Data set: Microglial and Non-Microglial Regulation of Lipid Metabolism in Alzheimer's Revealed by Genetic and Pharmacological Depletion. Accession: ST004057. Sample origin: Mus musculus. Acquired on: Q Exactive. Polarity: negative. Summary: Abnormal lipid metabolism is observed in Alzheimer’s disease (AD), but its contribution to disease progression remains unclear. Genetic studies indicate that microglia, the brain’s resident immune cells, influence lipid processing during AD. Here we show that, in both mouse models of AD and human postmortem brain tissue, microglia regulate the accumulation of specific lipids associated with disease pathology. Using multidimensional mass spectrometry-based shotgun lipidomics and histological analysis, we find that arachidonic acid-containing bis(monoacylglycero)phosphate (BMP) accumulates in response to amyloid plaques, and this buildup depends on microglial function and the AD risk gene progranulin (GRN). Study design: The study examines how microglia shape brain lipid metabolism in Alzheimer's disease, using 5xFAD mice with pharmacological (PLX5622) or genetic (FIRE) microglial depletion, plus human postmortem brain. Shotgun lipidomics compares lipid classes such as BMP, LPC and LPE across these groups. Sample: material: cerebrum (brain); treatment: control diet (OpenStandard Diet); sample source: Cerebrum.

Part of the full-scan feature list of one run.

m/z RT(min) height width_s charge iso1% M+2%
614.093 0.58 6.1e3 9 - - -
844.530 0.59 5.9e3 6 - - -
762.999 0.60 8.4e3 12 - - -
841.929 0.60 7.9e3 5 - - -
662.430 0.60 6.9e3 8 - - -
659.445 0.60 6.8e3 11 - - -
880.609 0.61 8.3e3 3 - - -
627.281 0.61 7.0e3 17 - - -
771.390 0.61 6.5e3 5 - - -
753.430 0.61 5.8e3 6 - - -
820.930 0.61 5.5e3 2 - - -
595.282 0.61 5.5e3 3 - - -
749.529 0.62 1.4e4 12 - - -
591.949 0.62 9.1e3 8 - - -
860.523 0.62 6.9e3 5 - - -
712.438 0.63 1.0e4 9 - - -
776.556 0.63 9.9e3 6 - - -
726.438 0.64 8.1e3 5 - - -
693.521 0.64 6.5e3 7 - - -
617.354 0.64 6.2e3 3 - - -
751.525 0.64 5.5e3 3 - - -
710.948 0.65 9.8e3 13 - - -
667.345 0.65 8.5e3 8 - - -
582.276 0.65 7.9e3 4 - - -
734.487 0.65 7.0e3 4 - - -
632.327 0.65 6.7e3 10 - - -
569.198 0.65 6.5e3 4 - - -
834.562 0.66 1.2e4 15 - - -
659.535 0.66 7.4e3 9 - - -
855.498 0.66 7.1e3 15 - - -
826.455 0.66 6.8e3 5 - - -
629.278 0.68 7.6e3 9 - - -
629.372 0.68 7.5e3 10 - - -
574.313 0.68 6.7e3 9 - - -
842.948 0.69 7.2e3 14 - - -
767.304 0.69 6.8e3 5 - - -
780.527 0.70 1.0e4 5 - - -
846.525 0.70 7.8e3 6 - - -
907.531 0.70 7.4e3 10 - - -
657.532 0.70 6.6e3 4 - - -
827.452 0.71 6.4e3 8 - - -
863.654 0.71 8.3e3 2 - - -
805.539 0.71 6.6e3 12 - - -
889.558 0.71 6.2e3 4 - - -
940.826 0.71 5.3e3 8 - - -
713.993 0.72 6.7e3 5 - - -
600.944 0.72 6.1e3 5 - - -
660.952 0.73 7.8e3 13 - - -
723.514 0.73 6.5e3 3 - - -
850.568 0.74 8.3e3 12 - - -
635.281 0.74 7.7e3 5 - - -
658.442 0.74 7.1e3 7 - - -
558.331 0.74 6.3e3 4 - - -
843.531 0.74 5.6e3 4 - - -
868.947 0.75 1.0e4 10 - - -
690.462 0.75 8.9e3 25 - - -
860.523 0.75 7.1e3 7 - - -
784.984 0.76 1.2e4 8 - - -
869.513 0.76 8.1e3 7 - - -
902.635 0.76 5.6e3 3 - - -
621.338 0.78 8.6e3 7 - - -
988.840 0.78 7.8e3 17 - - -
723.977 0.78 7.3e3 12 - - -
749.526 0.78 6.8e3 3 - - -
613.393 0.78 6.7e3 9 - - -
623.350 0.78 6.3e3 6 - - -
685.514 0.78 9.0e3 4 - - -
824.935 0.79 8.1e3 7 - - -
622.357 0.79 7.0e3 3 - - -
746.485 0.79 5.9e3 7 - - -
750.933 0.80 9.6e3 5 - - -
917.535 0.80 6.5e3 3 - - -
962.970 0.82 8.9e3 10 - - -
767.304 0.82 7.4e3 5 - - -
809.934 0.83 1.7e4 2 - - -
941.918 0.83 1.5e4 2 - - -
617.666 0.86 6.5e2 5 - - -
617.649 0.89 8.1e2 4 - - -
617.637 0.89 8.1e2 4 - - -
617.625 0.90 6.6e2 5 - - -
617.657 0.91 5.8e2 9 - - -
617.579 0.92 6.3e2 7 - - -
617.523 0.93 7.8e2 6 - - -
617.563 0.93 7.1e2 6 - - -
617.513 0.93 7.0e2 6 - - -
617.590 0.93 6.1e2 6 - - -
617.543 0.96 6.8e2 6 - - -
617.533 0.96 6.8e2 6 - - -
617.455 0.98 2.8e2 3 - - -
617.570 0.98 5.9e2 3 - - -
617.484 1.00 5.6e2 4 - - -
657.259 1.40 1.8e4 4 - - -
655.243 1.43 2.0e4 5 - - -
653.264 1.45 1.8e4 4 - - -
623.283 1.46 2.0e4 36 - - -
552.271 1.46 1.9e4 30 - - -
701.943 1.46 2.0e4 4 - - -
581.242 1.47 1.7e4 2 - - -
974.827 1.47 1.7e4 4 - - -
865.563 1.48 1.7e4 4 - - -
720.857 1.48 1.5e4 5 - - -
723.454 1.50 1.6e4 7 - - -
644.957 1.52 1.4e4 6 - - -
605.226 1.52 1.3e4 5 - - -
825.432 1.53 1.5e4 3 - - -
880.942 1.53 1.4e4 9 - - -
582.296 1.55 1.4e4 7 - - -
798.534 1.55 1.3e4 8 - - -
967.922 1.56 1.3e4 7 - - -
569.440 1.57 1.7e4 29 - - -
609.237 1.57 1.6e4 6 - - -
718.440 1.58 1.9e4 6 - - -
658.380 1.58 1.9e4 47 - - -
673.392 1.58 1.7e4 10 - - -
569.206 1.58 1.6e4 3 - - -
777.561 1.58 1.5e4 4 - - -
853.948 1.58 1.5e4 7 - - -
745.903 1.58 1.5e4 3 - - -
843.934 1.58 1.4e4 4 - - -
761.993 1.58 1.4e4 4 - - -
613.090 1.58 1.4e4 5 - - -
638.950 1.58 1.3e4 5 - - -
574.313 1.59 1.9e4 4 - - -
724.448 1.59 1.5e4 5 - - -
553.211 1.59 1.4e4 4 - - -
619.308 1.59 1.4e4 7 - - -
758.531 1.60 1.8e4 7 - - -
887.608 1.60 1.7e4 34 - - -
713.371 1.60 1.5e4 3 - - -
605.227 1.60 1.8e4 4 - - -
971.941 1.60 1.6e4 38 - - -
901.542 1.60 1.5e4 3 - - -
744.951 1.60 1.4e4 20 - - -
643.947 1.61 1.8e4 15 - - -
780.528 1.61 1.6e4 4 - - -
743.940 1.61 1.4e4 6 - - -
571.127 1.61 1.1e4 5 - - -
581.206 1.62 1.3e4 4 - - -
834.947 1.64 2.0e4 5 - - -
588.954 1.64 1.7e4 3 - - -
613.269 1.64 1.6e4 5 - - -
644.957 1.64 1.5e4 5 - - -
610.952 1.65 1.6e4 8 - - -
836.942 1.66 1.2e4 4 - - -
624.299 1.66 1.6e4 6 - - -
629.373 1.66 1.4e4 9 - - -
583.258 1.66 1.4e4 4 - - -
601.514 1.66 1.2e4 12 - - -
567.227 1.66 1.2e4 3 - - -
868.560 1.66 1.1e4 5 - - -
720.857 1.67 1.5e4 15 - - -
693.943 1.67 1.4e4 4 - - -
623.351 1.67 1.4e4 6 - - -
761.993 1.68 1.9e4 5 - - -
660.551 1.68 1.6e4 20 - - -
735.478 1.68 1.5e4 3 - - -
818.581 1.68 1.3e4 7 - - -
662.431 1.68 1.1e4 3 - - -
736.986 1.69 1.9e4 14 - - -
618.446 1.69 1.5e4 3 - - -
571.222 1.69 1.2e4 9 - - -
850.521 1.70 2.0e4 23 - - -
866.922 1.70 1.4e4 3 - - -
817.533 1.70 1.1e4 3 - - -
619.398 1.71 1.4e4 3 - - -
804.536 1.72 1.9e4 14 - - -
809.515 1.72 1.8e4 23 - - -
758.531 1.72 1.7e4 7 - - -
585.451 1.72 1.6e4 4 - - -
807.931 1.72 1.5e4 11 - - -
727.350 1.72 1.2e4 5 - - -
842.948 1.73 1.7e4 8 - - -
875.429 1.73 1.5e4 5 - - -
578.912 1.73 1.5e4 5 - - -
878.892 1.73 1.4e4 5 - - -
901.542 1.73 1.7e4 8 - - -
742.441 1.74 1.3e4 3 - - -
726.499 1.74 1.2e4 5 - - -
841.531 1.75 1.9e4 11 - - -
892.641 1.75 1.8e4 3 - - -
769.390 1.75 1.5e4 7 - - -
735.479 1.75 1.4e4 4 - - -
922.918 1.75 1.3e4 6 - - -
958.789 1.75 1.1e4 7 - - -
825.451 1.76 1.4e4 3 - - -
868.560 1.77 1.4e4 17 - - -
680.361 1.77 1.4e4 7 - - -
874.955 1.77 1.2e4 4 - - -
613.090 1.78 1.5e4 3 - - -
594.961 1.78 1.2e4 3 - - -
558.383 1.79 1.9e4 43 - - -
753.365 1.79 1.8e4 12 - - -
861.891 1.79 1.8e4 16 - - -
804.952 1.79 1.5e4 6 - - -
552.191 1.79 1.3e4 7 - - -
925.422 1.80 1.4e4 5 - - -
786.562 1.80 1.2e4 5 - - -
986.934 1.80 1.2e4 6 - - -
629.372 1.80 1.6e4 3 - - -
760.985 1.82 1.8e4 12 - - -
865.562 1.82 1.8e4 49 - - -
551.246 1.83 1.8e4 45 - - -
605.227 1.83 1.7e4 32 - - -
820.560 1.83 1.6e4 7 - - -
690.462 1.84 1.9e4 23 - - -
680.361 1.84 1.7e4 14 - - -
777.561 1.84 1.6e4 15 - - -
743.940 1.84 1.6e4 8 - - -
619.398 1.84 1.5e4 7 - - -
977.785 1.84 1.3e4 4 - - -
634.959 1.85 2.0e4 8 - - -
836.941 1.85 1.6e4 8 - - -
867.929 1.85 1.5e4 11 - - -
733.933 1.85 1.3e4 6 - - -
772.483 1.85 1.2e4 10 - - -
587.305 1.85 1.2e4 4 - - -
727.507 1.86 2.0e4 63 2 102 -
876.620 1.86 2.0e4 15 - - -
797.529 1.86 2.0e4 43 - - -
736.985 1.86 1.9e4 20 - - -
585.237 1.86 1.8e4 9 - - -
983.916 1.86 1.8e4 13 - - -
735.478 1.86 1.7e4 31 - - -
861.547 1.86 1.6e4 6 - - -
971.765 1.86 1.6e4 10 - - -
788.941 1.86 1.6e4 10 - - -
793.505 1.86 1.6e4 33 - - -
713.371 1.86 1.5e4 37 - - -
878.892 1.86 1.5e4 5 - - -
625.406 1.86 1.4e4 7 - - -
673.551 1.86 1.4e4 8 - - -
842.948 1.86 1.3e4 6 - - -
950.921 1.87 1.7e4 7 - - -
644.957 1.87 1.6e4 19 - - -
927.934 1.87 1.6e4 20 - - -
600.944 1.87 1.5e4 6 - - -
800.542 1.87 1.5e4 10 - - -
918.831 1.87 1.8e4 114 - - -
786.563 1.87 1.7e4 4 - - -
896.979 1.87 1.7e4 24 - - -
849.639 1.87 1.2e4 6 - - -
673.391 1.88 1.8e4 26 - - -
691.454 1.88 1.7e4 10 - - -
739.507 1.88 1.7e4 13 - - -
809.550 1.88 1.3e4 6 - - -
719.467 1.89 1.9e4 18 - - -
807.548 1.89 1.9e4 25 - - -
748.484 1.89 1.8e4 14 2 145 -
734.939 1.89 1.6e4 17 - - -
573.274 1.89 1.6e4 14 - - -
613.090 1.89 1.4e4 5 - - -
575.245 1.89 1.2e4 4 - - -
792.434 1.89 1.2e4 5 - - -
643.552 1.90 1.4e4 16 - - -
975.418 1.90 1.1e4 5 - - -
716.520 1.91 1.9e4 52 - - -
724.447 1.91 1.7e4 15 - - -
670.957 1.91 1.5e4 12 - - -
798.534 1.91 1.4e4 4 - - -
625.292 1.91 1.4e4 7 - - -
681.355 1.91 1.0e4 5 - - -
833.927 1.92 1.9e4 19 - - -
807.498 1.92 1.4e4 3 - - -
629.278 1.93 1.5e4 9 - - -
911.888 1.94 1.3e4 4 - - -
559.377 1.96 2.0e4 34 - - -
619.398 1.96 1.7e4 7 - - -
986.934 1.96 1.3e4 3 - - -
773.490 1.96 1.3e4 5 - - -
727.350 1.96 1.2e4 6 - - -
748.483 1.97 1.7e4 26 - - -
974.827 1.98 1.7e4 23 - - -
805.519 1.98 1.7e4 14 - - -
818.581 1.99 1.7e4 28 - - -
650.401 1.99 1.7e4 7 - - -
887.475 1.99 1.2e4 4 - - -
599.378 1.99 1.2e4 5 - - -
936.838 1.99 1.2e4 9 - - -
993.421 1.99 1.0e4 3 - - -
758.531 2.00 1.8e4 12 - - -
659.445 2.00 1.6e4 7 - - -
594.961 2.00 1.4e4 5 - - -
836.942 2.01 1.4e4 4 - - -
720.937 2.01 1.3e4 8 - - -
834.947 2.01 2.0e4 6 - - -
595.913 2.01 1.5e4 5 - - -
802.956 2.01 1.3e4 4 - - -
600.427 2.01 1.3e4 5 - - -
902.950 2.01 1.3e4 5 - - -
783.930 2.02 1.6e4 6 - - -
961.936 2.02 1.3e4 2 - - -
986.914 2.02 1.2e4 4 - - -
993.924 2.03 1.4e4 19 - - -
842.588 2.04 1.6e4 15 - - -
552.191 2.05 1.7e4 60 - - -
815.561 2.05 1.6e4 7 - - -
933.920 2.05 1.6e4 10 - - -
600.944 2.05 1.6e4 5 - - -
598.495 2.05 1.6e4 9 - - -
749.478 2.05 1.5e4 8 - - -
977.930 2.05 1.4e4 10 - - -
940.945 2.05 1.4e4 6 - - -
861.942 2.05 1.2e4 4 - - -
918.944 2.05 1.2e4 4 - - -
864.566 2.07 1.4e4 4 - - -
585.237 2.07 1.3e4 4 - - -
692.529 2.07 1.0e4 5 - - -
842.425 2.09 1.3e4 4 - - -
724.483 2.10 1.6e4 21 - - -
977.784 2.10 1.5e4 13 - - -
683.469 2.10 1.4e4 9 - - -
786.562 2.10 1.3e4 10 - - -
650.401 2.10 1.3e4 6 - - -
804.952 2.10 1.3e4 14 - - -
974.827 2.11 1.7e4 86 - - -
753.365 2.11 1.5e4 23 - - -
723.514 2.11 1.4e4 46 - - -
924.919 2.11 1.4e4 4 - - -
747.977 2.12 1.9e4 6 - - -
569.440 2.12 1.7e4 17 - - -
771.529 2.12 1.7e4 37 - - -
659.446 2.12 1.4e4 7 - - -
601.950 2.12 1.3e4 3 - - -
678.906 2.12 1.2e4 8 - - -
625.406 2.12 1.0e4 3 - - -
827.453 2.12 9.8e3 4 - - -
728.009 2.13 1.8e4 19 - - -
867.929 2.13 1.3e4 10 - - -
735.978 2.14 1.8e4 7 - - -
724.264 2.14 1.7e4 44 - - -
725.434 2.14 1.7e4 6 - - -
691.454 2.14 1.4e4 6 - - -
766.311 2.14 1.3e4 7 - - -
600.944 2.14 1.1e4 3 - - -
607.359 2.15 1.0e4 4 - - -
602.507 2.15 1.0e4 4 - - -
673.551 2.16 1.6e4 74 - - -
623.350 2.16 1.6e4 29 - - -
773.491 2.16 1.3e4 5 - - -
809.515 2.16 1.3e4 3 - - -
734.488 2.17 2.0e4 39 - - -
880.509 2.17 1.5e4 6 - - -
847.641 2.17 1.4e4 14 - - -
779.576 2.17 1.4e4 8 - - -
684.955 2.17 1.3e4 4 - - -
629.489 2.17 1.2e4 3 - - -
720.937 2.17 1.1e4 7 - - -
762.346 2.18 2.0e4 45 - - -
876.620 2.18 2.0e4 13 - - -
848.634 2.18 2.0e4 62 1 66 -
765.524 2.18 1.9e4 31 - - -
634.959 2.18 1.5e4 3 - - -
983.916 2.18 1.5e4 7 - - -
836.942 2.18 1.4e4 5 - - -
940.947 2.18 1.4e4 3 - - -
846.638 2.18 1.3e4 3 - - -
569.130 2.18 1.1e4 9 - - -
553.184 2.19 2.0e4 42 - - -
820.560 2.19 1.9e4 32 - - -
977.784 2.19 1.6e4 12 - - -
868.560 2.19 1.6e4 43 - - -
725.257 2.19 1.5e4 14 - - -
993.421 2.19 1.3e4 3 - - -
679.504 2.19 1.2e4 11 - - -
615.193 2.19 1.1e4 5 - - -
811.895 2.19 9.9e3 3 - - -
669.345 2.20 1.9e4 32 - - -
788.521 2.20 1.7e4 14 - - -
958.789 2.20 1.7e4 9 - - -
786.391 2.20 1.4e4 14 - - -
971.765 2.20 1.3e4 12 - - -
607.223 2.20 1.3e4 7 - - -
625.406 2.20 1.2e4 3 - - -
893.618 2.20 1.1e4 5 - - -
613.090 2.20 1.1e4 5 - - -
766.567 2.21 1.8e4 32 - - -
660.551 2.21 1.5e4 46 - - -
602.969 2.21 1.3e4 9 - - -
864.648 2.21 1.2e4 4 - - -
729.560 2.21 1.1e4 4 - - -
739.506 2.22 1.7e4 30 - - -
706.457 2.22 1.5e4 5 - - -
595.913 2.22 1.3e4 4 - - -
643.552 2.22 1.3e4 15 - - -
890.949 2.22 1.3e4 5 - - -
600.427 2.22 1.2e4 9 - - -
850.927 2.23 1.6e4 9 - - -
940.827 2.23 1.5e4 23 - - -
658.937 2.23 1.5e4 6 - - -
780.948 2.24 1.5e4 17 - - -
667.322 2.24 1.4e4 15 - - -
559.294 2.24 1.4e4 20 - - -
624.299 2.25 1.5e4 102 - - -
625.292 2.25 1.5e4 36 - - -
971.940 2.25 1.5e4 12 - - -
794.566 2.25 1.4e4 19 - - -
786.562 2.25 1.4e4 12 - - -
827.452 2.25 1.3e4 4 - - -
813.544 2.25 1.2e4 2 - - -
619.398 2.26 1.7e4 16 - - -
